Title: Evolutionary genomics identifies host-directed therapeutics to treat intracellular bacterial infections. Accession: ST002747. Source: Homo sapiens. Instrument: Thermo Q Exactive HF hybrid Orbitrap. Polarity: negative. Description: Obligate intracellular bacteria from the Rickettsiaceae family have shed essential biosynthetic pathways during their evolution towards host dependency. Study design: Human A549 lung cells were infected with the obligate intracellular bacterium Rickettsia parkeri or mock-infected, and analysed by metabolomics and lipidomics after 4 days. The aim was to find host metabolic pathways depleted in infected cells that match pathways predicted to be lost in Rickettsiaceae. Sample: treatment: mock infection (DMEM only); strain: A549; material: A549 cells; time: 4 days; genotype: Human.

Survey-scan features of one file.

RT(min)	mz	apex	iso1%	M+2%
8.65	91.0197	2.7e5	-	-
8.65	111.0086	2.7e5	-	-
8.65	241.0547	2.6e5	-	-
8.65	440.0211	2.2e5	-	-
8.65	419.9869	2.0e5	-	-
8.65	106.0478	1.8e5	-	-
8.65	506.0553	1.8e5	-	-
8.65	368.9797	1.5e5	-	-
8.65	695.0515	1.5e5	-	-
8.66	243.0985	5.6e5	-	-
8.66	228.0990	1.7e5	-	-
8.66	122.5154	1.3e5	-	-
8.66	172.0226	1.2e5	-	-
8.66	217.0829	2.0e5	-	-
8.66	242.1147	1.6e5	-	-
8.66	91.0066	1.3e5	-	-
8.67	286.1884	3.8e5	14	-
8.67	508.0712	1.7e5	-	-
8.67	175.0414	1.2e5	-	-
8.68	142.9750	1.1e5	-	-
8.68	410.0316	1.0e5	-	-
8.69	189.0880	5.8e5	8	-
8.69	92.0070	3.4e5	-	-
8.69	90.9881	2.8e5	-	-
8.69	512.0425	2.6e5	20	-
8.69	320.1716	2.3e5	-	-
8.69	267.1461	1.8e5	-	-
8.69	489.8635	1.1e5	-	-
8.70	78.9590	8.2e5	-	-
8.70	164.9569	1.6e5	-	-
8.71	303.0123	9.8e5	9	-
8.71	196.9761	4.0e5	-	-
8.71	236.9781	3.9e5	-	-
8.71	113.0356	3.0e5	-	-
8.71	335.0384	1.8e5	-	-
8.71	233.9299	1.7e5	-	-
8.71	199.0336	1.5e5	-	-
8.71	229.0231	1.3e5	-	-
8.71	169.0328	1.1e5	-	-
8.71	508.9868	6.7e5	11	-
8.71	360.9707	3.7e5	-	-
8.71	282.9836	3.1e5	-	-
8.71	114.0196	2.4e5	-	-
8.71	263.9131	2.2e5	-	-
8.71	436.9657	1.8e5	-	-
8.71	268.9157	1.8e5	-	-
8.71	323.0265	1.7e5	-	-
8.71	231.9863	1.6e5	-	-
8.71	458.9477	1.3e5	-	-
8.71	309.9187	1.2e5	-	-
8.71	301.0442	1.1e5	-	-
8.72	308.9830	7.3e5	-	-
8.72	356.9995	4.1e5	8	-
8.73	258.1822	1.1e5	-	-
8.74	94.9950	9.7e5	-	-
8.74	383.1143	7.3e5	17	-
8.74	553.1127	2.3e5	-	-
8.74	341.0446	1.8e5	-	-
8.74	111.0087	1.5e5	-	-
8.74	530.9686	1.1e5	-	-
8.75	350.0371	2.2e5	-	-
8.75	217.0520	1.7e5	-	-
8.75	613.1391	1.2e5	-	-
8.76	115.0036	4.1e5	-	-
8.76	590.1942	1.2e5	-	-
8.76	289.9929	1.0e5	-	-
8.76	115.0400	1.0e5	-	-
8.76	131.0540	8.0e5	-	-
8.76	293.0992	6.3e5	-	-
8.76	214.0333	5.6e5	-	-
8.76	347.0185	5.6e5	14	31
8.76	318.0998	5.3e5	19	-
8.76	130.0478	5.0e5	-	-
8.76	147.0428	4.9e5	-	-
8.76	334.0546	3.9e5	-	-
8.76	296.1178	3.7e5	-	-
8.76	129.0386	3.1e5	-	-
8.76	168.0277	2.5e5	-	-
8.76	91.0196	2.5e5	-	-
8.76	129.0193	2.2e5	-	-
8.76	530.1681	1.9e5	-	-
8.76	298.8071	1.6e5	-	-
8.76	337.0629	1.6e5	-	-
8.76	101.0244	1.4e5	-	-
8.76	298.0331	1.4e5	-	-
8.76	269.0235	1.3e5	-	-
8.76	145.5498	1.2e5	-	-
8.76	337.0736	1.2e5	-	-
8.76	202.9973	1.1e5	-	-
8.76	146.5441	1.1e5	-	-
8.77	369.9632	1.5e5	-	-
8.77	449.1051	1.4e5	-	-
8.77	426.0224	1.3e5	-	-
8.77	508.0236	1.0e5	-	-
8.78	338.0260	8.0e5	13	-
8.78	184.9856	5.0e5	-	-
8.78	247.0415	3.7e5	-	-
8.78	259.0571	2.1e5	-	-
8.78	98.9739	1.3e5	-	-
8.78	244.0227	1.4e6	6	-
8.78	245.9707	3.8e5	-	-
8.78	229.9371	3.4e5	-	-
8.78	286.9737	3.0e5	-	-
8.78	135.0298	2.9e5	-	-
8.78	90.9879	2.9e5	-	-
8.78	156.0666	2.4e5	-	-
8.78	340.9932	1.8e5	-	-
8.78	166.9751	1.8e5	-	-
8.78	436.0026	1.7e5	-	-
8.78	228.0699	1.7e5	-	-
8.78	319.9598	1.7e5	-	-
8.78	158.0821	1.3e5	-	-
8.78	91.0070	1.2e5	-	-
8.78	386.9267	1.2e5	-	-
8.78	517.0164	1.0e5	-	-
8.78	368.9999	1.0e5	-	-
8.79	187.9417	8.9e5	-	-
8.79	266.9676	7.6e5	-	-
8.79	232.9314	6.6e5	21	-
8.79	266.0046	4.9e5	11	-
8.79	286.1884	2.9e5	-	-
8.79	243.0274	2.8e5	-	-
8.79	186.9338	1.5e5	-	-
8.79	404.1425	1.2e5	-	-
8.80	320.1637	1.0e5	-	-
8.80	421.0659	2.9e5	-	-
8.80	267.1462	1.5e5	-	-
8.80	404.0943	1.0e5	-	-
8.81	219.0986	5.2e5	10	-
8.81	174.0882	2.2e5	-	-
8.81	389.0968	2.0e5	-	-
8.82	175.0723	7.2e5	-	-
8.82	345.0704	1.3e5	-	-
8.82	326.1095	1.2e5	-	-
8.83	355.1359	1.3e5	-	-
8.84	136.8630	1.1e6	-	-
8.84	349.0542	6.5e5	11	-
8.84	277.0329	3.4e5	-	-
8.84	268.9157	1.5e5	-	-
8.84	168.9486	1.2e5	-	-
8.85	126.9049	8.0e5	-	-
8.85	242.0517	4.5e5	-	-
8.85	236.9781	4.0e5	-	-
8.85	87.0087	4.0e5	-	-
8.85	164.9569	3.5e5	-	-
8.85	288.9496	2.5e5	-	-
8.85	293.0491	2.0e5	-	-
8.85	138.8601	1.9e5	-	-
8.85	116.0352	1.7e5	-	-
8.85	192.9286	1.6e5	-	-
8.85	228.0989	1.3e5	-	-
8.85	161.0455	1.1e5	-	-
8.85	61.9882	8.3e5	-	-
8.85	202.0834	1.4e5	-	-
8.85	292.1668	1.0e5	-	-
8.85	188.9417	1.0e5	-	-
8.86	272.9923	2.6e5	-	-
8.86	394.1120	2.5e5	-	-
8.86	391.1096	2.1e5	-	-
8.86	246.9870	1.5e5	-	-
8.86	334.0075	1.4e5	-	-
8.86	216.9284	1.2e5	-	-
8.87	312.0256	3.2e5	-	-
8.87	384.0467	3.2e5	-	-
8.87	282.0361	2.9e5	-	-
8.87	320.0911	1.8e5	-	-
8.87	129.0556	1.2e5	-	-
8.88	523.1545	1.1e5	39	-
8.90	478.0969	1.2e6	16	6
8.90	504.1574	2.8e5	16	-
8.90	406.0757	2.7e5	11	-
8.90	168.9820	2.4e5	-	-
8.90	617.2048	1.7e5	-	-
8.90	371.0945	1.3e5	-	-
8.90	376.0862	1.2e5	-	-
8.90	344.0754	4.2e5	12	30
8.90	90.9877	2.5e5	-	-
8.92	387.0814	1.9e5	19	-
8.92	286.1884	1.7e5	-	-
8.92	194.9991	1.5e5	-	-
8.92	476.0748	2.7e5	20	-
8.93	400.0797	2.1e5	17	-
8.93	548.0958	1.8e5	-	-
8.94	89.0244	1.3e6	-	-
8.94	146.9385	8.7e5	-	-
8.94	201.1356	7.6e5	8	-
8.94	387.1146	7.5e5	15	-
8.94	78.9590	5.6e5	-	-
8.94	377.0858	4.4e5	-	-
8.94	404.1048	1.8e5	-	-
8.94	511.1072	1.7e5	19	-
8.94	188.9331	1.4e5	-	-
8.94	439.0859	1.3e5	-	-
8.94	221.9028	1.3e5	-	-
8.94	126.9049	7.7e5	-	-
8.94	379.0829	1.1e5	-	-
8.96	288.1202	9.0e5	14	-
8.96	160.8420	2.0e5	-	-
8.96	196.8943	1.7e5	-	-
8.96	162.8390	1.6e5	-	-
8.97	480.1131	1.5e5	-	-
8.98	389.1306	1.3e5	24	-
8.99	131.0461	3.8e5	-	-
8.99	268.9833	3.6e5	-	-
8.99	238.9938	1.8e5	-	-
8.99	301.0330	1.5e5	-	-
8.99	270.9312	1.3e5	-	-
8.99	290.9654	1.3e5	-	-
9.00	341.0044	7.4e5	7	3
9.00	343.0201	5.1e5	-	-
9.00	492.0765	2.6e5	17	-
9.00	305.0282	1.6e5	-	-
9.00	284.9997	1.0e5	-	-
9.01	367.0647	5.0e5	-	-
9.01	444.0329	4.1e5	10	-
9.01	167.9972	4.0e5	-	-
9.01	518.0696	3.1e5	18	-
9.01	414.0434	2.3e5	-	-
9.01	516.0537	1.4e5	-	-
9.01	237.0187	2.6e5	-	-
9.01	175.0723	1.8e5	-	-
9.01	426.0360	1.2e5	-	-
9.02	153.0004	5.5e5	-	-
9.03	91.0197	2.7e5	-	-
9.03	502.1353	1.3e5	-	-
9.03	447.0046	1.2e5	-	-
9.03	76.5195	1.1e6	-	-
9.03	272.0889	9.4e5	11	-
9.03	653.1403	9.0e5	26	-
9.03	76.5210	8.8e5	-	-
9.03	203.0673	6.2e5	9	-
9.03	288.0663	2.2e5	-	-
9.03	143.0458	1.4e5	-	-
9.03	254.0782	1.0e5	-	-
9.04	78.9590	1.2e6	-	-
9.04	328.0584	1.0e6	11	6
9.04	359.9958	5.1e5	15	23
9.04	635.1431	3.6e5	32	13
9.04	68.1299	1.3e5	-	-
9.04	111.0087	1.1e5	-	-
9.05	205.0352	3.0e5	-	-
9.05	536.0955	2.9e5	-	-
9.05	90.9881	2.7e5	-	-
9.05	667.0803	2.4e5	24	28
9.05	711.1377	1.3e5	34	-
9.05	76.7703	1.1e5	-	-
9.05	249.0549	1.9e5	-	-
9.05	118.5151	1.1e5	-	-
9.05	325.0776	1.1e5	-	-
9.06	244.9523	1.9e5	-	-
9.07	488.0448	1.4e6	14	-
9.07	363.0335	1.1e6	12	-
9.07	338.9886	1.0e6	8	-
9.07	445.1578	5.0e5	17	-
9.07	514.0382	3.9e5	22	-
9.07	397.0654	3.2e5	-	-
9.07	337.9763	1.4e5	-	-
9.07	496.0414	1.3e5	-	-
9.08	114.0559	4.2e5	-	-
9.08	630.1129	1.9e5	32	-
9.08	352.9677	1.4e5	-	-
9.08	91.0064	1.4e5	-	-
9.08	415.0760	1.2e5	-	-
9.09	148.9644	9.1e5	-	-
9.09	246.9414	6.9e5	-	-
9.09	300.9967	6.3e5	-	-
9.09	359.0026	4.5e5	-	-
9.09	83.7398	3.7e5	-	-
9.09	83.7414	3.3e5	-	-
9.09	261.8975	2.6e5	-	-
9.09	266.9000	2.5e5	-	-
9.09	316.9469	1.8e5	-	-
9.09	307.9027	1.5e5	-	-
9.09	234.9625	1.2e5	-	-
9.09	422.9536	1.1e5	-	-
9.10	132.8677	1.1e6	-	-
9.10	134.8650	8.2e5	-	-
9.10	361.0180	4.5e5	11	-
9.10	247.0936	3.3e5	-	-
9.10	193.0352	3.0e5	-	-
9.10	258.1822	2.3e5	-	-
9.10	188.9570	2.0e5	-	-
9.10	647.0651	1.9e5	-	-
9.10	553.0480	1.8e5	-	-
9.10	102.9487	1.6e5	-	-
9.10	391.0158	1.4e5	-	-
9.10	138.9801	1.4e5	-	-
9.10	264.8735	1.4e5	-	-
9.10	280.9677	1.2e5	-	-
9.10	80.7576	1.1e5	-	-
9.11	415.0217	2.8e5	-	-
9.11	136.8630	2.7e5	-	-
9.11	286.1883	2.0e5	-	-
9.11	411.1303	9.0e5	-	-
9.11	154.0273	4.3e5	-	-
9.11	218.0354	3.2e5	-	-
9.11	448.0182	2.7e5	-	-
9.11	412.0781	1.7e5	-	-
9.12	463.1021	7.7e5	-	-
9.12	122.9851	4.9e5	-	-
9.12	196.8944	3.3e5	-	-
9.12	259.0225	3.1e5	-	-
9.12	444.0332	2.2e5	-	-
9.12	211.0012	1.5e5	-	-
9.12	362.9290	9.6e5	-	-
9.12	575.9711	4.1e5	-	-
9.12	757.0326	3.9e5	-	-
9.13	867.8977	8.3e5	-	-
9.13	825.3532	5.9e5	-	-
9.13	70.0094	2.3e5	-	-
9.14	79.9667	4.3e5	-	-
9.14	203.0670	3.5e5	-	-
9.14	247.0392	6.2e5	-	-
9.14	96.7009	5.5e5	-	-
9.14	194.1815	4.1e5	-	-
9.14	62.9638	3.7e5	-	-
9.15	132.9461	1.1e6	-	-
9.15	791.3221	7.1e5	-	-
9.15	776.3643	7.0e5	-	-
9.15	97.7256	4.9e5	-	-
9.15	97.7274	4.6e5	-	-
9.16	782.8083	1.2e6	-	-
9.16	840.3103	7.1e5	-	-
9.16	134.9433	5.0e5	-	-
9.16	880.7855	4.6e5	-	-
9.16	83.9983	2.6e5	-	-
9.16	88.0404	9.3e5	-	-
9.16	80.9632	7.5e5	-	-
9.17	490.8816	7.8e5	-	-
9.17	391.9051	5.0e5	-	-
9.17	742.3340	5.0e5	-	-
9.17	510.8592	4.9e5	-	-
9.18	176.9448	1.0e6	-	-
9.18	195.7160	4.5e5	-	-
9.18	205.0826	3.3e5	-	-
9.21	97.2394	5.1e5	-	-
9.22	445.0166	4.5e5	-	-
9.22	275.0883	4.3e5	-	-
9.22	390.7624	2.6e5	-	-
9.23	542.7967	5.3e5	-	-
9.23	347.0397	5.0e5	-	-
9.23	791.3217	3.6e5	-	-
9.23	261.0378	3.1e5	-	-
9.23	362.9289	2.4e5	-	-
9.23	168.9907	2.2e5	-	-
9.24	189.0516	5.9e5	-	-
9.24	444.8197	5.2e5	-	-
9.24	209.0236	5.0e5	-	-
9.24	198.9177	2.3e5	-	-
9.24	588.8589	2.1e5	-	-
9.25	176.9809	9.7e5	-	-
9.25	142.9783	2.8e5	-	-
9.26	117.0192	1.9e5	-	-
9.27	390.7579	2.1e5	-	-
9.27	336.1676	2.1e5	-	-
9.28	346.8426	5.6e5	-	-
9.28	233.0777	4.3e5	-	-
9.28	391.9051	1.8e5	-	-
9.29	272.1729	2.9e5	-	-
9.29	294.8711	4.4e5	-	-
9.29	880.7856	1.7e5	-	-
9.30	293.0200	4.7e5	-	-
9.30	78.9726	4.1e5	-	-
9.30	90.9876	2.6e5	-	-
9.30	260.0887	2.3e5	-	-
9.30	512.8233	1.4e5	-	-
9.30	119.0540	1.3e5	-	-
9.30	97.9756	1.2e5	-	-
9.30	232.9021	1.1e5	-	-
9.31	232.0938	1.5e5	-	-
9.31	143.0065	1.2e5	-	-
9.32	128.0352	2.0e5	-	-
9.32	194.9297	1.9e5	-	-
9.32	840.3090	1.7e5	-	-
9.33	96.9886	1.2e6	-	-
9.33	236.0774	2.6e5	-	-
9.33	490.8819	2.1e5	-	-
9.33	194.9382	4.8e5	-	-
9.33	261.0727	4.0e5	-	-
9.33	706.8137	1.5e5	-	-
9.34	329.0214	1.1e6	11	-
9.35	426.9984	5.1e5	-	-
9.35	176.8944	2.8e5	-	-
9.35	342.1436	2.8e5	-	-
9.36	244.1666	6.4e5	-	-
9.36	253.0499	2.9e5	-	-
9.36	642.1657	1.3e5	-	-
9.37	307.1147	3.6e5	-	-
9.37	345.0704	2.0e5	-	-
9.37	590.1944	1.0e5	-	-
9.37	247.0935	6.1e5	-	-
9.37	219.0620	2.8e5	-	-
9.37	405.0916	2.7e5	-	-
9.37	292.8274	2.6e5	-	-
9.37	97.2393	1.4e5	-	-
9.37	82.9719	1.4e5	-	-
9.37	364.9446	1.1e5	-	-
9.39	164.9569	9.8e5	-	-
9.39	608.8366	1.7e5	-	-
9.39	152.9045	1.1e5	-	-
